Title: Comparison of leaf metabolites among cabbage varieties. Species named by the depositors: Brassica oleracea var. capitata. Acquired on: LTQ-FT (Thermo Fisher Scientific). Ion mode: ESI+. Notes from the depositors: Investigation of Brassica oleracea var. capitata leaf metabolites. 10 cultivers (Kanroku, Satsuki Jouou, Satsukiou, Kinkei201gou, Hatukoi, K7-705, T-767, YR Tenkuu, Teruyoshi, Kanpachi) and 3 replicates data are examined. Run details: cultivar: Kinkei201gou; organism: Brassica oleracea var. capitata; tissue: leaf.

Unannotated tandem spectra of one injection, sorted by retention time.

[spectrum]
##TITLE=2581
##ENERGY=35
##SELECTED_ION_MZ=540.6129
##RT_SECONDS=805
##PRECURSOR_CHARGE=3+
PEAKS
336.007:62 404.770:57 410.974:204
491.477:89 509.638:65 525.229:114
679.970:81 736.573:1000

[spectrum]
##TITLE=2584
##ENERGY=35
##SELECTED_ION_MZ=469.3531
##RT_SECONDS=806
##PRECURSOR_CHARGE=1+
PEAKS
307.058:393 308.235:386 315.076:188
332.818:134 359.698:150 376.402:134
383.127:221 394.331:279 404.739:104
405.767:184 412.322:127 425.278:162
451.141:1000 452.092:290

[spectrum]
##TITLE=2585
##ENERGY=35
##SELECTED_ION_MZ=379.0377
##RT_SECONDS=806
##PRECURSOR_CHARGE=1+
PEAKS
310.006:328 311.012:1000

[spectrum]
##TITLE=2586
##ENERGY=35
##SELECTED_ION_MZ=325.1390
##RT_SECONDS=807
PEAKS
146.063:609 212.132:41 268.116:1000
269.179:694 307.767:522

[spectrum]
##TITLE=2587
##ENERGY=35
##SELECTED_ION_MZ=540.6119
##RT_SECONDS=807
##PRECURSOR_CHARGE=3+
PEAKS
178.248:51 233.137:50 308.222:204
336.044:350 378.293:168 406.203:65
411.141:1000 412.273:73 465.171:80
469.390:47 522.483:105 523.302:78
525.602:48 736.381:194

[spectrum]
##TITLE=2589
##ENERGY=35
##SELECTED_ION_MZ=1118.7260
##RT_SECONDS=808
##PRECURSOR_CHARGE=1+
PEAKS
1089.845:1000

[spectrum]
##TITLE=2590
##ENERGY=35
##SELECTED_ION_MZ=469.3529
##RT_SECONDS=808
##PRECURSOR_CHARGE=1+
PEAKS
289.152:87 291.817:166 307.365:249
370.223:145 380.270:233 384.718:137
391.054:98 393.769:114 424.093:103
428.174:75 438.138:95 442.941:90
451.101:1000 460.504:256

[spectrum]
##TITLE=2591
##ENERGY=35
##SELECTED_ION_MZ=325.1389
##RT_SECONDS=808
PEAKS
146.089:853 268.169:1000 269.245:684
307.072:133 307.972:705

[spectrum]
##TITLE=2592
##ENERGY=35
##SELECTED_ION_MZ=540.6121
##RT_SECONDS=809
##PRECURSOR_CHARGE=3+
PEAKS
310.238:63 336.250:178 397.490:64
411.066:1000 412.182:103 441.093:82
464.992:109 466.847:81 499.335:67
502.562:96 504.505:87 522.440:209
525.534:90 736.406:254

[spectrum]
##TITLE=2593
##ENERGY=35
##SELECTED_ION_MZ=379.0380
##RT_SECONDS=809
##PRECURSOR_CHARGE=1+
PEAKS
309.996:289 310.972:1000

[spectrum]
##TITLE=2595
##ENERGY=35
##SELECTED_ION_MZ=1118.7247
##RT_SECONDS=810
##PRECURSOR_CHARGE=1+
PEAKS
935.468:1000

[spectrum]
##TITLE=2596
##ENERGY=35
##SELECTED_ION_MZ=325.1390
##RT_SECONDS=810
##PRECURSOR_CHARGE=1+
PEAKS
146.077:930 268.167:1000 269.266:680
306.815:126 307.822:875

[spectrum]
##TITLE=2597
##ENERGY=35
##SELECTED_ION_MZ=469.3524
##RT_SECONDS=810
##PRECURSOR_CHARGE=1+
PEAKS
227.037:136 235.281:180 304.134:140
307.265:118 308.163:1000 318.056:111
365.086:151 369.705:146 388.398:122
389.126:149 406.254:178 412.276:155
451.075:291 452.129:122

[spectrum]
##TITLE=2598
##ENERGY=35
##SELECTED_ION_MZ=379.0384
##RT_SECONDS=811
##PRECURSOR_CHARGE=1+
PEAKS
309.969:330 310.960:1000

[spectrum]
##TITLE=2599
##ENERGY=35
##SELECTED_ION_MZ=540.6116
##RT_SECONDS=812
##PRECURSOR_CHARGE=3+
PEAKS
391.786:119 408.038:209 411.356:197
412.119:151 454.067:180 483.767:161
491.425:149 505.856:113 509.616:129
525.758:161 680.052:260 736.334:969
737.077:1000 768.482:115

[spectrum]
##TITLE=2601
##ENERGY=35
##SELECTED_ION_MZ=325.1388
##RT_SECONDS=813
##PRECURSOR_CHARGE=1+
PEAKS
146.123:768 268.191:1000 269.167:342
307.264:243 307.948:517

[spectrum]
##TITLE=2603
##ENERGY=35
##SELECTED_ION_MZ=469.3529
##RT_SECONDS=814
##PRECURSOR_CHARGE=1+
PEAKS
308.125:1000 340.053:143 387.417:158
394.100:206 409.080:160 410.114:172
423.249:174 424.256:163 425.062:141
427.771:170 448.068:178 451.064:288
458.033:208 459.339:231

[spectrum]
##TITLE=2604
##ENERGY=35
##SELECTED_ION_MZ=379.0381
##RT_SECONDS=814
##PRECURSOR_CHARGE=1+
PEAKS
309.984:344 310.934:1000

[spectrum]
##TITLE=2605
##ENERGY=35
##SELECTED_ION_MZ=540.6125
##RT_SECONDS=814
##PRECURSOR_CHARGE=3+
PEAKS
361.297:362 378.018:325 393.271:179
407.257:359 411.188:1000 448.924:237
451.452:177 465.262:264 471.925:187
491.393:229 503.995:330 531.167:184
736.323:593 862.528:193

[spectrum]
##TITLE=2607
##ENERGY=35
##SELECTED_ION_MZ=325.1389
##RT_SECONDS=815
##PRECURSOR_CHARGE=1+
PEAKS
146.121:1000 268.196:870 269.207:534
306.863:137 307.952:839

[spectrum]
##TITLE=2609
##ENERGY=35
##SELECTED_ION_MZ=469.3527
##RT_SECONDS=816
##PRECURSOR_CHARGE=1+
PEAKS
264.915:134 284.293:178 300.116:125
308.116:1000 322.101:223 326.946:386
329.169:199 340.153:342 341.275:311
354.355:219 420.881:118 424.192:187
438.140:572 451.134:942

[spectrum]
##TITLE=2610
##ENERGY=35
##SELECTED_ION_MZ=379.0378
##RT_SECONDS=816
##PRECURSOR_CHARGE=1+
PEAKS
309.987:327 310.971:1000

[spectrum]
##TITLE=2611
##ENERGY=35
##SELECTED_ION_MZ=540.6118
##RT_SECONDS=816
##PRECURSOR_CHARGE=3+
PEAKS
336.014:187 358.991:243 367.310:308
408.107:168 411.346:367 440.289:195
444.090:181 491.290:519 522.678:408
524.867:240 533.094:227 736.334:1000
745.455:180 767.536:345

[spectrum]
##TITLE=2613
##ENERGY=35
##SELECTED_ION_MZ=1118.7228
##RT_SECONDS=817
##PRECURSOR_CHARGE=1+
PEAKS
746.407:1000

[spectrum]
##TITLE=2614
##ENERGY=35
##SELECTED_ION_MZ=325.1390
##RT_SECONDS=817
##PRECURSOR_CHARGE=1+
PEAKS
146.121:738 268.135:1000 269.147:743
307.060:145 307.885:763

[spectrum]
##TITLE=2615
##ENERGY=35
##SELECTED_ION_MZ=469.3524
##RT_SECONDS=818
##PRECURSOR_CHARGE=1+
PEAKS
272.952:246 302.346:236 307.140:1000
308.195:613 340.242:468 388.760:246
393.323:232 408.688:229 410.322:464
423.172:352 424.285:256 428.113:231
451.300:695 460.954:263

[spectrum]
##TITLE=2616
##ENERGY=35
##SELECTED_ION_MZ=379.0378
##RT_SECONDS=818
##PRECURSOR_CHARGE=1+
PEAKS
309.973:331 310.958:1000

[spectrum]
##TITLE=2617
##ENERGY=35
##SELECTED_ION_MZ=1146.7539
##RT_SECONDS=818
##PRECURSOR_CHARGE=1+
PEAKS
802.129:1000 1014.001:816

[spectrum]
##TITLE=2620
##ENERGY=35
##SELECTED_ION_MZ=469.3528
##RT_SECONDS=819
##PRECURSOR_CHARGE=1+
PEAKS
261.128:228 290.917:346 300.319:147
308.005:247 373.695:510 377.022:135
383.870:151 389.190:263 393.755:470
441.835:180 451.205:1000 452.284:131
454.465:128 460.263:738

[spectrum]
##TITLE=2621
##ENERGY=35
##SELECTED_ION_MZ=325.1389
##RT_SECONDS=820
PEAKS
146.117:637 268.206:1000 269.213:568
307.165:140 307.881:532
